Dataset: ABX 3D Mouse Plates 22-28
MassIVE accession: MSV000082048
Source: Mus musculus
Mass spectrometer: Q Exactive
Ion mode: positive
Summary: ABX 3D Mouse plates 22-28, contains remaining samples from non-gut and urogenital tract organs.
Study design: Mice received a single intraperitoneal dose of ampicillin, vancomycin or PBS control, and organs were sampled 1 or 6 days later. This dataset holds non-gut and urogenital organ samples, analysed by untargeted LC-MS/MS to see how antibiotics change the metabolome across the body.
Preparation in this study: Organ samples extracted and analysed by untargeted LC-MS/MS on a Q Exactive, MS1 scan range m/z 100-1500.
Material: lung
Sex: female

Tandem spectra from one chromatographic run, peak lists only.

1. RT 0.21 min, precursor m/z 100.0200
58.933, 4
58.954, 5
58.998, 52
59.941, 11
59.999, 4
72.938, 5
77.009, 27
82.014, 100
83.014, 7
95.019, 4

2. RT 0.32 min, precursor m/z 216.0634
55.935, 48
58.066, 49
61.040, 65
66.962, 39
70.065, 73
72.081, 100
72.938, 79
76.907, 35
84.045, 45
84.081, 71
84.960, 61
86.024, 41
105.011, 45
132.959, 50
150.885, 42
156.040, 90
159.032, 47
162.968, 40
185.901, 97
186.968, 46
188.924, 46
189.960, 42
197.951, 50
203.911, 78
205.929, 49

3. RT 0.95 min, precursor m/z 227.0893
82.888, 5
185.928, 9
208.943, 12
227.090, 100

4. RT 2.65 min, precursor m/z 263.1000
66.960, 5
120.081, 100
193.139, 7
222.031, 6

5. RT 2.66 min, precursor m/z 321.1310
70.066, 26
206.154, 39
270.741, 9
321.130, 100

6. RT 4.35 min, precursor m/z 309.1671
57.049, 2
220.847, 3
309.167, 100

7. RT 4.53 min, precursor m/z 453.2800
66.885, 5
74.036, 5
133.878, 6
379.172, 7
453.284, 100

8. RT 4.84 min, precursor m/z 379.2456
63.044, 3
117.010, 3
132.050, 3
327.926, 3
379.247, 100

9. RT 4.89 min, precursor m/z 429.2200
324.798, 5
368.281, 6
429.224, 100

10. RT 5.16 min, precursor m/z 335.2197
67.055, 11
69.070, 24
71.086, 7
81.070, 13
93.070, 11
95.050, 7
95.086, 8
107.086, 8
121.064, 8
121.101, 6
151.112, 12
258.869, 7
317.213, 9
335.219, 100

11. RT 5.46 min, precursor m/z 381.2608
64.897, 2
339.896, 2
381.263, 100

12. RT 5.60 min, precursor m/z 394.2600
63.925, 4
129.977, 4
394.265, 100

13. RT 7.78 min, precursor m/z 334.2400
71.086, 7
99.080, 6
101.059, 5
205.158, 19
334.244, 100
